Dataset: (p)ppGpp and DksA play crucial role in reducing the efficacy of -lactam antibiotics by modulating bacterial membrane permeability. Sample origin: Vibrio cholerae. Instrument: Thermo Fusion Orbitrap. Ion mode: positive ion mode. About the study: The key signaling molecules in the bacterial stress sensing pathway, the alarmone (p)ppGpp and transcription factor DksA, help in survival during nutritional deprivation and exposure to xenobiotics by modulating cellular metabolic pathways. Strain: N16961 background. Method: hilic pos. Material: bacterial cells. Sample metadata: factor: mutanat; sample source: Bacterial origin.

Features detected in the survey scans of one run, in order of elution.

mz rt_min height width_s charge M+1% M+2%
262.238 1.43 4.9e4 9 - - -
239.149 1.43 4.6e4 14 - - -
277.105 1.43 4.2e4 12 - - -
566.428 1.43 3.1e4 11 - - -
165.051 1.43 2.5e4 18 - - -
283.175 1.43 2.2e4 14 - - -
511.397 1.43 1.1e4 12 - - -
140.002 1.46 7.6e4 19 - - -
285.229 1.46 6.6e4 11 1 15 -
181.028 1.46 6.5e4 19 - - -
195.123 1.46 6.0e4 14 - - -
233.079 1.46 4.8e4 12 - - -
265.131 1.46 4.2e4 12 - - -
174.160 1.46 3.7e4 12 - - -
313.214 1.46 3.4e4 23 1 15 -
378.215 1.46 2.2e4 11 - - -
158.012 1.46 2.0e4 14 - - -
146.081 1.46 1.6e4 11 - - -
200.023 1.46 1.4e4 11 - - -
120.966 1.46 1.4e4 14 - - -
398.313 1.46 1.3e4 9 - - -
346.234 1.46 9.1e3 19 - - -
176.875 1.46 8.9e3 11 - - -
330.239 1.49 2.3e4 12 - - -
415.219 1.49 2.2e4 21 - - -
470.579 1.49 2.0e4 14 - - -
138.091 1.49 1.6e4 16 - - -
164.935 1.49 1.6e4 12 - - -
867.371 1.49 1.4e4 14 1 55 -
455.174 1.49 1.4e4 14 - - -
721.506 1.49 1.0e4 11 - - -
417.218 1.49 8.7e3 34 - - -
236.915 1.49 8.6e3 12 - - -
202.217 1.49 8.4e3 7 - - -
846.442 1.49 8.4e3 12 - - -
265.155 1.49 7.8e3 7 - - -
526.540 1.49 7.1e3 9 - - -
187.126 1.49 6.5e3 30 - - -
338.688 1.52 3.1e4 14 - - -
189.052 1.52 3.0e4 14 - - -
138.938 1.52 2.9e4 19 - - -
136.062 1.52 2.9e4 30 - - -
297.133 1.52 2.9e4 21 - - -
246.784 1.52 2.6e4 16 - - -
449.349 1.52 1.6e4 16 - - -
544.512 1.52 1.3e4 11 - - -
180.930 1.52 9.6e3 11 - - -
398.242 1.52 9.2e3 12 - - -
542.514 1.52 9.1e3 11 - - -
618.444 1.52 9.0e3 11 - - -
759.457 1.52 8.9e3 11 - - -
437.194 1.52 8.4e3 16 - - -
558.488 1.52 8.4e3 11 - - -
466.585 1.52 8.3e3 11 - - -
736.512 1.52 8.2e3 23 - - -
864.699 1.52 7.7e3 19 - - -
562.483 1.52 7.6e3 11 - - -
528.538 1.52 6.9e3 9 - - -
636.416 1.52 6.7e3 7 - - -
299.094 1.52 6.0e3 9 - - -
244.787 1.55 2.7e4 14 - - -
394.649 1.55 2.5e4 14 - - -
186.828 1.55 2.5e4 16 - - -
122.925 1.55 2.3e4 16 - - -
130.159 1.55 2.1e4 46 - - -
218.943 1.55 2.1e4 16 - - -
396.647 1.55 2.1e4 14 - - -
96.922 1.55 2.0e4 18 - - -
484.556 1.55 1.8e4 12 - - -
151.097 1.55 1.6e4 19 - - -
134.081 1.55 1.5e4 14 - - -
408.626 1.55 1.5e4 12 - - -
271.131 1.55 1.5e4 19 - - -
289.777 1.55 1.4e4 11 - - -
414.618 1.55 1.3e4 11 - - -
251.949 1.55 1.2e4 12 - - -
213.847 1.55 1.2e4 11 - - -
560.486 1.55 1.1e4 11 - - -
398.644 1.55 1.0e4 11 - - -
546.509 1.55 9.7e3 11 - - -
345.739 1.55 8.8e3 11 - - -
220.902 1.55 8.6e3 11 - - -
616.447 1.55 7.8e3 9 - - -
430.244 1.55 7.1e3 30 - - -
271.806 1.55 6.3e3 11 - - -
276.253 1.55 6.3e3 18 - - -
98.919 1.55 6.1e3 16 - - -
818.359 1.55 5.9e3 16 - - -
325.882 1.55 5.7e3 9 - - -
282.279 1.55 5.4e3 14 - - -
168.123 1.55 5.3e3 14 - - -
262.758 1.58 5.7e4 16 - - -
260.761 1.58 5.0e4 16 - - -
234.917 1.58 4.3e4 19 - - -
114.894 1.58 4.1e4 18 - - -
334.693 1.58 3.8e4 14 - - -
410.623 1.58 2.8e4 14 - - -
231.099 1.58 2.5e4 28 - - -
318.720 1.58 2.3e4 16 - - -
264.756 1.58 2.3e4 14 - - -
486.553 1.58 2.0e4 12 - - -
468.582 1.58 2.0e4 14 - - -
261.074 1.58 2.0e4 9 - - -
139.915 1.58 2.0e4 14 - - -
299.198 1.58 1.9e4 18 - - -
340.686 1.58 1.5e4 14 - - -
188.825 1.58 1.5e4 21 - - -
287.780 1.58 1.5e4 11 - - -
363.710 1.58 1.4e4 12 - - -
472.576 1.58 1.2e4 11 - - -
392.652 1.58 1.2e4 12 - - -
378.675 1.58 1.1e4 11 - - -
663.454 1.58 9.4e3 32 - - -
347.736 1.58 9.0e3 11 - - -
437.642 1.58 7.8e3 9 - - -
534.291 1.58 7.7e3 28 - - -
263.142 1.58 6.5e3 18 - - -
439.640 1.58 6.5e3 9 - - -
490.548 1.58 6.0e3 7 - - -
537.166 1.58 5.9e3 21 - - -
75.100 1.58 5.3e3 18 - - -
336.691 1.61 5.2e4 14 - - -
320.717 1.61 3.3e4 16 - - -
484.254 1.61 3.2e4 32 1 31 -
412.621 1.61 2.4e4 14 - - -
322.714 1.61 2.1e4 16 - - -
245.100 1.61 1.7e4 11 - - -
116.891 1.61 1.5e4 16 - - -
488.551 1.61 1.3e4 11 - - -
289.141 1.61 1.2e4 18 - - -
361.713 1.61 1.1e4 11 - - -
248.781 1.61 1.1e4 11 - - -
461.273 1.61 9.7e3 12 - - -
365.707 1.61 8.1e3 9 - - -
421.668 1.61 7.9e3 11 - - -
380.672 1.61 7.7e3 9 - - -
297.240 1.61 7.2e3 14 - - -
505.183 1.61 6.7e3 11 - - -
318.191 1.61 5.9e3 9 - - -
192.159 1.64 5.0e4 19 - - -
836.646 1.64 1.4e4 11 - - -
69.045 1.64 1.4e4 12 - - -
859.573 1.64 1.3e4 9 - - -
866.525 1.64 1.3e4 5 - - -
842.637 1.64 1.2e4 7 - - -
861.570 1.64 1.1e4 14 - - -
864.528 1.64 9.1e3 9 - - -
882.499 1.64 9.0e3 11 - - -
843.599 1.64 8.6e3 11 - - -
857.576 1.64 8.4e3 7 - - -
880.502 1.64 7.6e3 9 - - -
420.319 1.64 7.6e3 28 - - -
789.467 1.64 7.3e3 12 - - -
104.071 1.64 7.2e3 18 - - -
116.053 1.64 6.6e3 32 - - -
202.180 1.64 6.5e3 30 - - -
452.322 1.64 6.3e3 25 - - -
108.056 1.64 6.1e3 19 - - -
796.785 1.67 5.4e4 7 - - -
798.782 1.67 4.5e4 7 - - -
349.055 1.67 3.5e4 9 - - -
794.787 1.67 3.5e4 7 - - -
817.714 1.67 3.0e4 7 - - -
800.779 1.67 2.9e4 7 - - -
819.711 1.67 2.4e4 7 - - -
815.717 1.67 2.3e4 9 - - -
792.790 1.67 2.2e4 7 - - -
838.643 1.67 2.1e4 9 - - -
840.640 1.67 1.8e4 9 - - -
176.038 1.67 1.8e4 30 - - -
821.708 1.67 1.8e4 7 - - -
297.058 1.67 1.5e4 34 - - -
446.239 1.67 1.3e4 30 - - -
824.666 1.67 1.1e4 11 - - -
285.098 1.67 8.2e3 16 - - -
269.100 1.67 7.0e3 30 - - -
158.096 1.67 6.8e3 69 - - -
80.021 1.67 6.3e3 11 - - -
340.125 1.67 5.7e3 19 - - -
752.929 1.70 8.5e4 9 - - -
775.855 1.70 6.2e4 7 - - -
758.920 1.70 5.3e4 11 - - -
777.852 1.70 5.2e4 7 - - -
375.366 1.70 4.9e4 12 - - -
773.858 1.70 4.9e4 7 - - -
750.932 1.70 4.4e4 7 - - -
779.849 1.70 3.5e4 7 - - -
122.081 1.70 2.7e4 30 - - -
771.861 1.70 2.1e4 7 - - -
736.954 1.70 1.4e4 11 - - -
215.125 1.70 6.6e3 12 - - -
199.169 1.70 6.5e3 23 - - -
316.321 1.73 3.0e4 11 - - -
127.050 1.73 2.7e4 12 - - -
760.917 1.73 2.3e4 7 - - -
573.988 1.73 1.7e4 7 - - -
571.991 1.73 9.6e3 16 - - -
894.005 1.73 8.7e3 19 - - -
300.290 1.73 6.0e3 12 - - -
288.290 1.76 3.1e4 11 - - -
